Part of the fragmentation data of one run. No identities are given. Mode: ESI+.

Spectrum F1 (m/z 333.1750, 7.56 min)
peak_mz,intensity
135.069,35.9
139.050,100.0
141.024,52.5
153.135,33.3
160.977,41.0
184.885,32.0
207.106,33.3
209.094,67.9
217.035,29.5
238.073,52.5
277.187,33.3
287.213,37.2
289.091,30.8
316.222,29.5

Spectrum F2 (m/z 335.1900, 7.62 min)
peak_mz,intensity
107.045,47.1
181.102,72.5
239.046,47.1
249.177,41.2
249.187,43.1
249.876,100.0
250.172,43.1
252.152,43.1
253.143,48.0
253.152,54.9
254.099,43.1
277.184,49.0
277.195,84.3
317.202,70.6

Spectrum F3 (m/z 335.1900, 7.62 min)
peak_mz,intensity
93.069,24.8
132.084,19.7
153.059,34.2
179.066,21.4
193.088,18.8
205.014,22.2
219.036,23.9
221.118,30.8
235.146,32.5
253.116,100.0
277.176,34.2
295.198,29.1
301.357,19.7
317.211,48.7

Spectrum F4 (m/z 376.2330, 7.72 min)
peak_mz,intensity
209.131,16.2
213.002,5.0
215.092,5.9
218.130,14.2
218.139,4.4
274.197,4.8
275.177,9.9
292.201,9.8
293.189,33.5
293.210,5.4
294.194,10.2
302.190,100.0
303.195,13.9
358.254,9.7

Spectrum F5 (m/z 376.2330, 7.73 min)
peak_mz,intensity
208.147,5.0
209.126,12.9
209.137,11.8
210.108,4.6
210.128,5.3
253.115,6.4
275.180,9.3
292.203,19.7
293.186,52.5
294.188,5.6
302.189,100.0
303.191,20.6
358.252,9.6
376.233,5.2

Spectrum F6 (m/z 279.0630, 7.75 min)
peak_mz,intensity
173.053,2.2
201.047,100.0
202.050,12.2

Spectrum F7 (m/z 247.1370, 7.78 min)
peak_mz,intensity
67.052,5.5
74.931,5.2
83.060,12.6
83.065,6.4
105.076,6.0
124.087,100.0
124.987,5.5
125.028,8.6
125.089,6.0
125.114,5.2
133.071,8.0
134.101,7.2
148.086,18.7
163.005,5.7

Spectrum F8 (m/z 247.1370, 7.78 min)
peak_mz,intensity
81.066,3.4
116.951,5.2
117.057,3.7
124.086,100.0
124.992,3.4
125.078,3.6
125.096,10.1
148.084,7.3
148.099,13.9
176.108,3.4

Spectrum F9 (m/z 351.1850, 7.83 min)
peak_mz,intensity
121.066,25.4
149.061,43.0
163.079,25.7
165.089,17.7
178.106,17.7
191.065,25.4
207.097,33.4
223.091,18.6
235.088,28.4
249.112,100.0
263.134,39.3
263.163,38.2
277.148,26.8
305.172,17.1

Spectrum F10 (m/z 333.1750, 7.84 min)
peak_mz,intensity
152.138,52.5
195.129,45.0
218.085,57.5
218.850,47.5
229.121,100.0
229.151,70.0
232.109,55.0
251.147,45.0
275.143,52.5
290.167,50.0

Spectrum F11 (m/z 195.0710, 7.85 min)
peak_mz,intensity
66.046,4.1
77.040,39.2
91.062,3.2
95.043,9.0
95.054,41.2
95.085,3.2
97.067,2.8
98.961,2.8
103.047,2.7
121.030,100.0
122.036,2.8
149.058,9.2
149.068,3.2
150.072,3.0

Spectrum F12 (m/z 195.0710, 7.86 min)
peak_mz,intensity
77.039,50.6
78.030,2.4
81.074,2.7
85.954,4.8
91.053,4.9
93.031,6.5
93.038,10.8
95.049,41.4
95.056,14.7
104.043,7.3
121.029,100.0
139.034,2.8
149.061,11.9
155.000,3.1

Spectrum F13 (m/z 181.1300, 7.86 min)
peak_mz,intensity
56.961,6.4
57.941,19.5
81.052,10.9
91.053,7.9
94.064,6.7
95.084,7.6
96.960,6.7
96.999,13.1
98.940,8.8
98.960,100.0
98.990,17.0
116.063,11.2
126.089,6.7
132.073,8.8

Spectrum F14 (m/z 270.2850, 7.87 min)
peak_mz,intensity
57.070,30.0
71.051,45.0
84.960,33.3
100.073,30.0
131.061,75.0
132.033,40.0
137.009,100.0
151.010,43.3
155.963,33.3
187.072,36.7
207.034,33.3
214.127,36.7
252.115,33.3
265.296,40.0

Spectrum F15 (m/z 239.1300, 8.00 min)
peak_mz,intensity
69.031,4.3
69.036,5.6
71.086,4.1
86.061,8.2
93.070,15.4
121.093,3.9
123.091,4.1
136.971,3.9
165.981,6.9
198.186,100.0
199.184,12.9
199.191,15.2

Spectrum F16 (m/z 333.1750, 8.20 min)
peak_mz,intensity
133.105,40.2
159.006,33.8
188.935,53.1
211.107,100.0
216.992,30.5
220.094,38.6
221.115,45.0
232.134,43.4
251.135,30.5
262.169,46.6
265.169,38.6
275.161,37.0
275.222,33.8
293.223,64.3

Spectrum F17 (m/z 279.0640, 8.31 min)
peak_mz,intensity
173.063,2.3
201.047,100.0
202.043,2.8
202.055,5.4

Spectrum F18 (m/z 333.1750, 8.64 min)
peak_mz,intensity
138.997,15.6
154.979,17.2
170.093,14.1
191.940,14.1
207.065,14.1
211.064,15.6
233.116,15.6
247.102,25.8
251.143,33.6
275.160,14.1
279.071,22.7
293.105,14.1
293.214,100.0

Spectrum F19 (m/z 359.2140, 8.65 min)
peak_mz,intensity
161.008,83.3
232.897,87.5
260.201,79.1
277.191,100.0
319.059,83.3

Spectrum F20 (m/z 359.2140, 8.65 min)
peak_mz,intensity
107.019,28.6
131.924,27.1
186.005,30.0
193.134,25.7
236.851,28.6
241.143,41.4
273.152,35.7
318.218,45.7
319.227,87.1
341.189,30.0
342.028,100.0

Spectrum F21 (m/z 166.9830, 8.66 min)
peak_mz,intensity
67.936,3.2
70.025,7.5
77.040,4.4
84.957,29.6
84.962,100.0
85.968,12.1
93.037,3.3
122.058,3.7
125.086,7.4

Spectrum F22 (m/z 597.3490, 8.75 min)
peak_mz,intensity
236.827,31.3
242.145,28.1
276.840,40.6
399.206,28.1
454.053,100.0
468.134,32.8
476.009,28.1
500.036,31.3
562.149,43.8
586.178,31.3

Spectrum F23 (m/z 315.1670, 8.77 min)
peak_mz,intensity
83.051,8.3
145.065,20.6
147.077,7.7
155.051,8.6
186.140,8.6
187.111,100.0
188.117,12.3
209.138,12.3
213.123,11.7
227.151,9.5
228.032,11.1
251.186,8.6
251.993,8.3
269.194,8.3

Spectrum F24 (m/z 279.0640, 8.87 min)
peak_mz,intensity
173.052,4.5
201.048,100.0
202.048,2.7
202.059,7.4

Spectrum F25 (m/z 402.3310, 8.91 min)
peak_mz,intensity
67.052,5.8
133.068,4.2
209.088,6.0
235.950,4.8
262.826,4.2
263.969,6.2
283.262,100.0
283.273,40.0
284.270,27.5
301.134,5.1
311.190,4.4
315.107,6.9
338.871,4.6
341.101,7.2

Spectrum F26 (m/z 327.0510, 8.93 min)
peak_mz,intensity
77.039,13.3
143.050,8.8
152.062,25.3
152.071,10.0
153.069,24.9
153.077,16.1
171.083,15.9
181.096,10.0
198.893,11.1
215.026,100.0
228.090,11.6
233.034,21.6
233.051,29.8
251.050,23.9

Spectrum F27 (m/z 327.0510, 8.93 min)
peak_mz,intensity
95.056,20.9
152.062,48.8
153.070,78.7
153.078,37.2
173.060,13.0
215.028,100.0
216.035,22.4
227.089,28.5
228.090,16.7
228.101,35.4
229.102,42.4
233.033,20.0
251.053,72.3
252.057,19.4

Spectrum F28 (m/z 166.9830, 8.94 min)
peak_mz,intensity
67.055,5.4
79.060,5.7
84.960,100.0
84.966,48.3
104.047,5.2
139.062,20.6

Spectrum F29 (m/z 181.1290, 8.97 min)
peak_mz,intensity
56.965,5.1
57.935,5.6
77.038,5.1
79.063,7.7
83.085,5.1
97.103,5.1
97.971,8.5
98.963,100.0
98.970,24.7
99.932,7.2
99.939,10.5
134.095,6.7
141.950,5.4
146.053,6.2

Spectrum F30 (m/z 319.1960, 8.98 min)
peak_mz,intensity
145.026,77.5
165.070,57.5
179.113,75.0
192.990,55.0
196.858,50.0
201.040,45.0
233.095,100.0
237.085,50.0
247.136,52.5
278.142,65.0
280.096,45.0

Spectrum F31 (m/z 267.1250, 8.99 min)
peak_mz,intensity
93.968,7.6
95.047,5.0
98.986,100.0
99.045,5.0
101.950,5.6
133.073,8.1
137.096,5.0
144.925,10.6
147.003,10.6
179.050,7.0
181.035,7.0
205.049,5.3
209.097,7.8
227.162,7.3

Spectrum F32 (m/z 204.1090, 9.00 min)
peak_mz,intensity
91.056,3.0
107.078,3.0
120.089,4.6
121.979,3.6
130.055,5.6
147.050,7.8
147.101,2.9
161.022,2.9
161.084,2.9
174.093,26.4
188.108,100.0
189.118,74.1
191.186,3.3
195.068,3.2

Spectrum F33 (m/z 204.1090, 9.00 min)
peak_mz,intensity
91.055,8.3
107.064,2.6
122.970,3.7
141.062,3.0
147.072,3.1
147.107,2.9
160.111,5.0
160.120,9.4
162.129,2.9
174.091,16.3
178.218,3.1
188.109,85.8
189.116,100.0
190.116,12.8

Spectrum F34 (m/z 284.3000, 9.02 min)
peak_mz,intensity
83.053,33.3
131.090,21.0
133.927,19.6
138.982,15.9
142.984,13.0
170.996,13.0
173.135,21.7
227.185,24.6
239.140,21.7
243.134,100.0
244.128,14.5

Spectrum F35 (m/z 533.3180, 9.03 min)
peak_mz,intensity
98.985,100.0
155.048,47.0
156.061,2.4
211.110,45.6
267.170,14.9
267.184,3.7
268.170,3.8
331.202,3.1

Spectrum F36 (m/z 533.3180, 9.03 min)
peak_mz,intensity
98.986,100.0
155.047,39.6
156.052,3.7
211.104,11.7
211.113,30.4
212.116,3.1
267.170,8.6
267.182,4.2

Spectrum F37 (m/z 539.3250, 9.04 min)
peak_mz,intensity
104.997,3.0
217.116,13.9
217.128,6.0
218.125,2.5
273.181,100.0
274.192,10.3

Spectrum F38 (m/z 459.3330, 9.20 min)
peak_mz,intensity
109.111,83.3
197.070,80.0
211.091,80.0
263.163,93.3
264.989,70.0
278.151,76.6
295.039,60.0
337.139,66.6
357.211,70.0
375.138,100.0
378.170,60.0

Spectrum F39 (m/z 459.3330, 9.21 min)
peak_mz,intensity
125.023,59.4
205.095,62.2
215.109,62.2
223.097,59.4
225.111,81.1
236.052,54.1
246.868,54.1
279.105,56.8
287.022,62.2
293.203,54.1
299.098,54.1
347.099,75.6
355.818,100.0
378.118,70.3

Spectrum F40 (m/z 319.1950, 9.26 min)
peak_mz,intensity
123.117,77.8
137.092,46.3
161.929,77.8
179.097,33.3
180.939,53.7
187.022,33.3
187.113,35.2
193.121,37.0
201.045,100.0
201.059,40.8
232.133,87.0
237.110,35.2
278.222,38.9
279.092,38.9

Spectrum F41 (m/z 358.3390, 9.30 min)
peak_mz,intensity
88.080,24.4
106.082,14.8
106.094,6.2
107.089,16.5
115.014,6.2
131.082,11.5
188.017,11.5
228.984,7.0
252.113,6.7
296.349,7.8
314.331,8.1
340.358,100.0
341.353,7.8
358.338,6.1

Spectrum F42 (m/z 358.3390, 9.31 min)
peak_mz,intensity
83.087,6.0
88.076,31.8
102.097,9.5
106.084,28.7
106.092,9.9
160.070,5.6
171.055,12.0
213.094,5.8
220.871,10.0
255.046,9.5
301.103,12.3
317.204,6.3
340.357,100.0
341.362,40.8

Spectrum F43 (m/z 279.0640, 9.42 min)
peak_mz,intensity
201.048,100.0
202.052,11.3

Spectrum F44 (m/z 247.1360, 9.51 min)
peak_mz,intensity
93.073,6.1
124.080,13.6
124.089,100.0
124.994,20.2
129.988,6.4
130.084,5.6
148.082,12.1
148.090,15.7
149.108,6.1
149.138,12.2
165.111,6.9
166.123,8.4
206.188,7.4
216.143,6.4

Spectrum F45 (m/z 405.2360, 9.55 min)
peak_mz,intensity
116.052,25.0
141.073,25.0
149.005,81.9
185.058,30.5
192.102,26.4
200.097,30.5
209.071,59.7
262.920,100.0
279.929,34.7
306.082,27.8
317.130,26.4
318.032,33.3
364.113,25.0

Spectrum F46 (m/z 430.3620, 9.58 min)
peak_mz,intensity
109.110,5.1
140.062,2.5
141.915,2.5
173.021,2.4
210.993,2.4
228.135,2.4
279.239,2.6
301.180,3.0
311.098,5.1
311.292,95.3
311.303,100.0
312.298,17.4
317.779,2.5
331.016,6.2

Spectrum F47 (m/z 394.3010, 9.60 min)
peak_mz,intensity
113.055,48.4
163.000,30.7
202.055,53.3
208.973,32.3
221.036,38.7
223.134,29.0
243.089,45.2
263.202,46.8
279.072,54.8
293.153,100.0
334.863,37.1
353.153,30.7

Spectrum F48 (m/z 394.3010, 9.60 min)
peak_mz,intensity
107.043,51.2
110.039,68.3
130.989,51.2
133.994,51.2
154.003,48.8
158.991,46.4
193.085,100.0
221.123,46.4
225.111,48.8
251.128,53.7
252.874,58.6
268.952,63.4
307.154,51.2
334.943,63.4

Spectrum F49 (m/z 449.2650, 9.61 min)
peak_mz,intensity
199.031,53.3
211.963,40.0
242.010,60.0
251.021,71.1
254.139,57.8
276.810,44.4
285.096,42.2
293.000,55.5
353.189,100.0
395.251,46.6
408.285,46.6
418.882,44.4
431.193,40.0

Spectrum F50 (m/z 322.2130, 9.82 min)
peak_mz,intensity
183.998,5.3
191.118,12.2
235.145,6.5
241.045,6.5
248.993,14.1
249.991,5.7
251.074,5.5
263.151,9.8
265.021,36.5
281.050,100.0
281.067,20.1
282.056,14.8
282.220,9.8
304.233,6.7

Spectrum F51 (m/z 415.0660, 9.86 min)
peak_mz,intensity
99.046,40.8
127.142,36.7
141.055,36.7
179.072,71.4
198.943,49.0
207.130,53.1
216.045,44.9
287.052,49.0
289.071,100.0
291.827,40.8
334.837,38.8
357.207,36.7
379.246,75.5
397.428,36.7

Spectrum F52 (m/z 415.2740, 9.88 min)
peak_mz,intensity
150.063,38.3
209.998,35.0
211.087,33.3
215.084,33.3
259.056,33.3
291.191,33.3
295.229,100.0
311.060,31.7
329.254,43.3
334.830,63.3
357.067,33.3
371.191,35.0
398.149,33.3
399.193,35.0

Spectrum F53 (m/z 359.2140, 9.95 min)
peak_mz,intensity
107.969,4.6
129.040,4.6
149.058,4.6
206.173,11.3
210.083,6.4
233.984,5.8
237.167,5.5
237.182,5.1
255.139,12.0
275.203,6.9
277.102,11.0
285.146,5.1
318.234,7.1
319.230,100.0

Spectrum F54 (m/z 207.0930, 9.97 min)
peak_mz,intensity
83.061,2.8
84.960,100.0
84.969,13.1
98.964,12.9
124.085,9.8
124.091,2.8
124.970,5.9
148.086,9.4
148.092,5.2

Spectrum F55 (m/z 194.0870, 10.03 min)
peak_mz,intensity
60.047,8.1
77.037,6.9
95.054,24.8
107.044,10.2
107.050,21.7
107.055,37.0
109.108,13.3
121.029,5.8
122.071,5.2
135.007,5.2
135.046,100.0
138.090,11.8
149.103,13.3
152.148,17.6

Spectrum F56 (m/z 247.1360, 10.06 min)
peak_mz,intensity
107.090,10.3
115.056,6.0
123.117,5.2
124.081,41.8
124.091,100.0
129.069,5.2
132.085,6.9
147.078,6.0
174.127,6.0
189.004,6.6

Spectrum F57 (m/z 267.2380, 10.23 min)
peak_mz,intensity
80.974,4.6
81.076,11.2
98.987,100.0
110.974,4.3
123.016,13.7
138.128,9.1
149.064,5.2
155.038,5.2
161.134,19.6
173.025,7.5
194.014,4.1
224.238,5.0

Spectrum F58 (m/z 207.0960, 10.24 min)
peak_mz,intensity
83.059,5.8
83.064,4.7
84.960,100.0
84.965,28.8
97.954,3.1
98.966,3.9
99.970,2.5
107.000,4.7
124.089,5.9
124.095,5.2
124.967,12.1
125.092,3.6
148.091,10.7
165.114,3.8

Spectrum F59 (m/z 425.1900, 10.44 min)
peak_mz,intensity
111.110,21.7
133.081,23.7
138.023,32.0
138.907,26.8
275.168,28.9
281.133,100.0
307.129,26.8
309.134,56.7
343.134,37.1
365.209,63.9
366.196,43.3
366.209,40.2
417.319,24.7
425.187,32.0

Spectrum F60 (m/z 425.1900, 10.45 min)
peak_mz,intensity
107.971,35.1
111.023,19.3
164.929,16.5
174.028,18.6
238.151,37.2
267.131,20.7
271.198,15.8
281.138,77.9
282.911,16.5
365.192,100.0
365.210,40.5
366.204,73.6
385.213,15.8
425.192,49.0

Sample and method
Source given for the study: cover crops
Preparation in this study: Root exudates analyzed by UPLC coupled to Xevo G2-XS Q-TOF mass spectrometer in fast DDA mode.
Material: root exudate
Dataset: CoverCrop RootExudates LCMS/MS DDA
Tags: cover crops
